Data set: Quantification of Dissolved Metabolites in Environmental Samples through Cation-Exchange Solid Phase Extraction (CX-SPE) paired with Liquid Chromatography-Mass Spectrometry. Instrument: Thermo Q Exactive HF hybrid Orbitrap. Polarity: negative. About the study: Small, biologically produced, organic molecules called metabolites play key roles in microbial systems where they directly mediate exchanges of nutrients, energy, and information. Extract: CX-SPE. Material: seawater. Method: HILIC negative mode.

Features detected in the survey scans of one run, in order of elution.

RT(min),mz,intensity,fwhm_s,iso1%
9.50,167.053,1.2e5,40,-
9.52,61.017,9.0e4,21,-
9.52,135.044,6.4e4,9,-
9.52,115.050,3.9e4,27,-
9.52,243.088,3.5e4,17,-
9.55,179.034,1.2e5,12,-
9.55,144.975,1.1e5,39,-
9.55,61.036,6.3e4,49,-
9.56,101.060,1.6e5,120,-
9.56,212.132,6.7e4,42,-
9.56,227.111,6.1e4,12,-
9.56,294.904,4.2e4,15,-
9.58,102.055,1.1e5,38,-
9.60,114.935,1.7e5,21,-
9.61,166.022,6.3e4,12,-
9.61,94.963,5.1e4,11,-
9.63,61.027,6.6e4,5,-
9.69,227.114,5.9e4,47,-
9.69,118.014,5.5e4,10,-
9.71,141.000,1.4e5,15,-
9.71,153.030,4.1e4,12,-
9.71,146.054,3.5e4,8,-
9.72,122.035,2.6e5,15,-
9.72,255.100,5.2e4,10,-
9.72,211.074,5.1e4,5,-
9.72,115.029,5.0e4,12,-
9.72,204.089,4.9e4,13,-
9.72,79.029,4.0e4,8,-
9.72,155.035,3.9e4,10,-
9.72,176.046,3.6e4,18,-
9.72,132.020,3.5e4,15,-
9.72,203.056,3.5e4,9,-
9.75,227.105,4.4e4,6,-
9.75,216.993,4.4e4,9,-
9.77,79.956,1.8e5,40,-
9.77,138.981,7.6e4,8,-
9.77,94.997,4.3e4,11,-
9.77,297.154,4.2e4,32,-
9.77,108.995,4.0e4,85,-
9.77,142.040,3.9e4,22,-
9.77,127.025,3.8e4,9,-
9.79,272.019,1.5e5,112,-
9.80,100.960,3.5e4,17,-
9.82,61.003,7.1e4,17,-
9.82,76.003,5.3e4,17,-
9.82,82.960,4.5e4,29,-
9.82,122.024,3.6e4,26,-
9.83,113.060,5.7e4,25,-
9.85,212.131,9.0e4,30,-
9.85,234.933,3.7e4,9,-
9.88,171.102,4.2e4,26,-
9.90,77.968,2.7e5,636,-
9.90,537.213,4.4e4,51,-
9.90,61.006,3.6e4,7,-
9.91,214.081,2.5e5,13,-
9.91,87.019,1.5e5,11,-
9.91,61.027,8.2e4,57,-
9.91,99.044,3.8e4,37,-
9.91,196.054,3.8e4,14,-
9.93,61.017,9.5e4,14,-
9.93,94.962,5.8e4,46,-
9.94,167.053,1.1e5,17,-
9.94,61.010,3.9e4,9,-
9.94,145.983,3.6e4,29,-
9.96,176.057,3.7e4,8,-
9.97,176.082,5.4e4,26,-
9.99,177.495,5.1e4,15,-
9.99,172.992,3.6e4,11,-
10.01,227.111,7.0e4,56,-
10.01,243.088,3.5e4,14,-
10.02,122.035,2.1e5,11,-
10.04,141.000,1.5e5,12,-
10.04,115.075,1.3e5,84,-
10.04,118.050,8.1e4,13,-
10.04,259.936,4.0e4,9,-
10.04,94.963,3.8e4,10,-
10.05,473.283,4.2e4,8,-
10.07,232.009,3.8e4,10,-
10.08,210.497,3.6e4,11,-
10.08,95.060,3.5e4,17,-
10.10,231.016,7.3e4,9,-
10.10,86.036,4.5e4,8,-
10.10,184.109,3.5e4,18,-
10.12,110.939,3.5e4,7,-
10.13,229.072,3.9e4,16,-
10.15,339.905,6.8e4,32,-
10.15,94.996,5.3e4,83,-
10.15,210.004,4.5e4,8,-
10.15,74.961,3.8e4,19,-
10.18,127.025,6.7e4,17,-
10.19,205.997,5.3e4,15,-
10.21,213.010,6.6e4,12,-
10.22,339.121,7.6e4,5,-
10.22,168.024,4.3e4,9,-
10.24,108.019,2.7e5,4,-
10.24,95.024,2.7e5,7,-
10.24,93.008,2.6e5,5,-
10.24,177.078,2.4e5,4,-
10.24,202.073,2.3e5,5,-
10.24,135.067,2.3e5,5,-
10.24,179.057,2.2e5,4,-
10.24,119.024,2.2e5,5,-
10.24,172.062,2.2e5,4,-
10.24,79.956,2.1e5,34,-
10.24,125.035,2.0e5,8,-
10.24,121.040,2.0e5,4,-
10.24,198.078,1.9e5,4,-
10.24,137.035,1.9e5,7,-
10.24,149.046,1.9e5,8,-
10.24,111.019,1.8e5,5,-
10.24,144.056,1.8e5,9,-
10.24,114.019,1.8e5,9,-
10.24,164.046,1.7e5,5,-
10.24,161.046,1.7e5,7,-
10.24,190.073,1.7e5,4,-
10.24,113.035,1.5e5,10,-
10.24,200.094,1.5e5,4,-
10.24,152.046,1.5e5,8,-
10.24,138.030,1.5e5,6,-
10.24,156.996,1.5e5,5,-
10.24,133.040,1.5e5,5,-
10.24,216.089,1.4e5,4,-
10.24,146.035,1.4e5,6,-
10.24,257.939,1.4e5,6,-
10.24,160.051,1.4e5,5,-
10.24,140.046,1.3e5,5,-
10.24,135.056,1.3e5,4,-
10.24,127.050,1.3e5,5,-
10.24,84.019,1.3e5,5,-
10.24,108.056,1.3e5,8,-
10.24,88.987,1.3e5,5,-
10.24,150.030,1.2e5,5,-
10.24,188.057,1.2e5,6,-
10.24,89.013,1.1e5,9,-
10.24,160.062,1.1e5,9,-
10.24,123.019,1.1e5,5,-
10.24,183.067,1.1e5,4,-
10.24,167.053,1.1e5,9,-
10.24,210.079,1.1e5,8,-
10.24,139.050,1.1e5,6,-
10.24,191.094,1.1e5,4,-
10.24,151.051,1.0e5,5,-
10.24,191.057,9.8e4,10,-
10.24,110.043,9.5e4,5,-
10.24,94.004,9.2e4,14,-
10.24,100.003,9.2e4,6,-
10.24,204.089,9.2e4,8,-
10.24,228.089,9.1e4,7,-
10.24,120.019,8.9e4,12,-
10.24,193.073,8.8e4,25,-
10.24,151.062,8.6e4,7,-
10.24,239.106,8.5e4,4,-
10.24,199.007,8.1e4,17,-
10.24,141.030,8.0e4,7,-
10.24,159.030,7.7e4,11,-
10.24,188.094,7.6e4,6,-
10.24,177.041,7.4e4,5,-
10.24,158.035,7.1e4,9,-
10.24,61.036,6.7e4,12,-
10.24,211.074,6.6e4,14,-
10.24,242.105,6.6e4,26,-
10.24,217.072,6.5e4,21,-
10.24,162.030,6.4e4,5,-
10.24,199.062,6.3e4,17,-
10.24,128.034,6.2e4,24,-
10.24,117.045,5.8e4,10,-
10.24,201.089,5.6e4,8,-
10.24,203.056,5.5e4,31,-
10.24,224.093,5.4e4,11,-
10.24,141.066,5.4e4,7,-
10.24,185.046,5.2e4,29,-
10.24,116.034,5.1e4,60,-
10.24,182.047,4.6e4,9,-
10.24,84.990,4.3e4,12,-
10.24,135.970,4.2e4,10,-
10.24,79.029,4.0e4,6,-
10.24,142.040,3.8e4,18,-
10.26,134.864,8.4e4,12,-
10.26,130.027,8.3e4,11,-
10.26,179.997,5.8e4,12,-
10.27,177.981,1.0e5,9,-
10.27,156.066,3.5e4,16,-
10.29,61.002,1.6e5,8,-
10.29,61.007,4.5e4,14,-
10.30,170.046,4.1e4,9,-
10.30,233.155,3.5e4,7,-
10.32,97.971,3.6e4,7,-
10.34,61.115,2.2e5,27,-
10.34,61.027,6.5e4,17,-
10.34,364.890,3.6e4,13,-
10.35,94.997,4.5e4,13,-
10.35,198.954,4.4e4,37,-
10.35,154.087,3.7e4,18,-
10.37,329.125,3.6e4,24,-
10.38,123.901,1.8e5,417,-
10.38,167.053,7.1e4,5,-
10.40,125.899,8.4e4,13,-
10.43,221.024,6.8e4,11,-
10.43,146.054,6.7e4,12,-
10.43,211.074,6.5e4,33,-
10.43,125.071,5.1e4,13,-
10.43,115.050,4.2e4,52,-
10.45,112.014,4.8e4,28,-
10.45,259.937,3.7e4,6,-
10.45,170.027,3.5e4,13,-
10.46,210.059,2.0e5,29,-
10.46,167.053,8.5e4,21,-
10.46,68.024,6.4e4,13,-
10.46,94.040,5.6e4,20,-
10.46,82.960,4.6e4,47,-
10.46,79.029,4.0e4,9,-
10.46,93.018,3.9e4,34,-
10.48,61.002,1.7e5,11,-
10.48,172.062,1.3e5,29,-
10.48,120.019,8.6e4,7,-
10.48,228.089,6.5e4,17,-
10.48,158.072,6.4e4,62,-
10.48,229.084,5.0e4,11,-
10.48,268.902,4.8e4,7,-
10.48,95.060,4.7e4,31,-
10.48,215.068,3.9e4,19,-
10.48,152.035,3.8e4,7,-
10.48,216.921,3.8e4,8,-
10.49,212.017,8.5e4,38,-
10.49,158.016,4.5e4,11,-
10.51,211.063,3.9e4,13,-
10.53,94.962,5.2e4,63,-
10.54,65.997,1.8e5,11,-
10.54,116.024,1.4e5,31,-
10.54,158.046,8.2e4,13,-
10.54,93.045,4.2e4,21,-
10.56,90.009,2.5e5,11,-
10.56,93.008,1.9e5,5,-
10.56,69.008,1.2e5,11,-
10.56,79.029,7.4e4,10,-
10.56,200.057,7.0e4,41,-
10.56,142.040,6.1e4,30,-
10.56,237.090,5.2e4,34,-
10.56,148.062,4.8e4,14,-
10.56,155.035,4.7e4,12,-
10.56,172.070,4.1e4,15,-
10.57,115.075,1.3e5,93,-
10.57,116.934,6.8e4,53,-
10.59,212.134,6.0e4,26,-
10.59,227.114,3.9e4,10,-
10.61,174.067,9.5e4,13,-
10.61,174.078,7.2e4,19,-
10.61,92.032,5.6e4,50,-
10.61,199.073,5.4e4,22,-
10.61,132.039,4.9e4,11,-
10.61,115.029,4.8e4,24,-
10.61,241.084,4.7e4,16,-
10.61,201.089,4.0e4,20,-
10.61,149.054,3.6e4,19,-
10.62,155.059,1.4e5,24,-
10.62,74.961,5.0e4,18,-
10.62,215.010,3.6e4,31,-
10.64,226.109,4.7e4,18,-
10.64,364.890,4.4e4,29,-
10.65,110.035,2.6e5,14,-
10.65,124.051,2.5e5,14,-
10.65,108.019,2.4e5,5,-
10.65,111.055,2.3e5,19,-
10.65,107.024,2.3e5,21,-
10.65,65.997,2.1e5,6,-
10.65,67.029,1.4e5,12,-
10.65,108.056,1.3e5,21,-
10.65,134.071,1.2e5,14,-
10.65,161.083,9.4e4,25,-
10.65,98.035,8.3e4,4,-
10.65,61.027,8.0e4,31,-
10.65,76.003,7.3e4,5,-
10.65,94.996,5.1e4,48,-
10.65,176.057,4.1e4,20,-
10.69,174.962,9.9e4,79,-
10.69,84.044,3.8e4,6,-
10.70,157.011,4.6e4,38,-
10.70,164.035,4.5e4,17,-
10.72,61.002,1.8e5,7,-
10.72,157.086,3.5e4,111,-
10.73,122.071,4.5e4,29,-
10.75,141.000,1.5e5,92,-
10.75,287.912,5.6e4,31,-
10.75,155.009,3.6e4,11,-
10.77,154.087,4.0e4,28,-
10.77,146.045,3.9e4,8,-
10.77,297.154,3.6e4,38,-
10.78,122.035,2.7e5,11,-
10.78,76.003,7.8e4,19,-
10.78,199.062,3.7e4,20,-
10.82,180.077,4.0e4,31,-
10.82,88.039,3.5e4,21,-
10.82,217.072,3.5e4,22,-
10.83,312.012,1.4e5,117,-
10.83,61.027,6.1e4,34,-
10.83,156.066,3.6e4,11,-
10.85,125.035,1.3e5,10,-
10.85,205.072,7.2e4,26,-
10.85,243.100,7.2e4,5,-
10.85,176.057,4.5e4,5,-
10.85,155.035,3.6e4,16,-
10.85,127.039,3.6e4,40,-
10.86,138.066,2.1e5,20,-
10.86,210.079,1.0e5,31,-
10.86,61.010,4.9e4,14,-
10.86,84.027,4.3e4,75,-
10.86,118.951,3.6e4,16,-
10.88,167.053,5.9e4,5,-
10.88,95.984,4.0e4,11,-
10.89,114.935,1.4e5,8,-
10.89,99.044,4.1e4,60,-
10.93,84.990,3.7e4,23,-
10.94,138.019,1.7e5,138,-
10.94,193.073,4.4e4,13,-
10.96,312.900,3.4e4,8,-
10.98,171.102,3.8e4,30,-
10.99,114.004,7.7e4,10,-
10.99,198.954,3.8e4,34,-
11.01,234.922,1.1e5,76,-
11.01,229.018,9.1e4,8,-
11.01,167.053,5.5e4,7,-
11.01,184.020,4.4e4,6,-
11.01,137.046,3.6e4,9,-
11.01,193.035,3.4e4,7,-
11.02,114.935,1.1e5,9,-
11.02,199.007,9.8e4,14,-
11.02,61.004,6.5e4,34,-
11.04,76.987,3.6e4,22,-
11.04,95.060,3.5e4,5,-
11.06,173.035,3.6e4,78,-
11.07,292.892,1.2e5,59,-
11.07,200.986,7.0e4,18,-
11.07,196.064,5.1e4,12,-
11.07,268.925,3.8e4,12,-
11.07,258.922,3.5e4,60,-
11.09,226.109,3.9e4,31,-
11.15,156.943,1.6e5,145,-
11.15,114.935,1.2e5,9,-
11.15,146.024,7.0e4,99,-
11.15,227.107,5.4e4,62,-
11.17,310.903,1.7e5,68,-
11.17,233.924,1.5e5,108,-
11.17,167.053,4.6e4,53,-
11.20,156.951,4.4e4,30,-
11.22,162.078,4.6e4,10,-
11.23,193.073,5.6e4,20,-
11.23,370.869,4.2e4,15,-
11.23,473.283,3.7e4,17,-
11.25,191.989,4.9e4,14,-
11.25,217.072,4.5e4,23,-
11.25,103.998,3.7e4,11,-
11.25,93.017,3.6e4,12,-
11.28,61.996,2.7e5,5,-
11.28,78.966,2.2e5,194,-
11.28,104.034,8.3e4,12,-
11.28,61.027,7.0e4,25,-
11.30,337.907,1.6e5,198,-
11.30,114.935,1.3e5,6,-
11.30,243.100,3.9e4,8,-
11.30,215.033,3.7e4,8,-
11.31,61.115,1.9e5,17,-
11.31,350.045,6.4e4,12,-
11.31,134.972,6.1e4,36,-
11.31,118.941,3.6e4,28,-
11.33,257.013,3.7e4,12,-
11.35,94.997,5.1e4,38,-
11.38,353.047,3.7e4,24,-
11.39,395.005,5.0e4,23,-
11.43,214.081,2.2e5,18,-
11.43,373.023,1.4e5,23,-
11.43,212.019,5.7e4,28,-
11.43,142.040,4.2e4,14,-
11.43,78.958,4.0e4,9,-
11.44,139.031,4.5e4,27,-
11.47,114.935,1.2e5,5,-
11.47,61.027,6.2e4,12,-
11.47,158.046,4.1e4,7,-
11.47,204.089,4.0e4,7,-
11.49,139.006,1.7e5,4,-
11.49,227.111,6.0e4,48,-
11.49,212.016,5.3e4,14,-
11.49,185.046,4.0e4,34,-
11.52,227.093,3.8e4,20,-
11.52,203.056,3.4e4,17,-
11.54,61.115,1.4e5,18,-
11.54,267.073,6.6e4,18,-
11.54,154.061,4.4e4,51,-
11.55,189.040,6.4e4,70,-
11.57,61.017,1.2e5,6,-
11.57,178.933,3.5e4,12,-
11.59,61.027,7.4e4,6,-
11.60,182.931,4.0e4,31,-
11.62,114.935,1.2e5,7,-
11.62,248.054,3.6e4,14,-
11.64,139.006,1.8e5,13,-
11.64,94.963,3.9e4,5,-
11.65,88.987,3.5e4,18,-
11.70,116.928,2.1e5,103,-
11.70,136.991,3.9e4,70,-
11.72,158.072,3.8e4,7,-
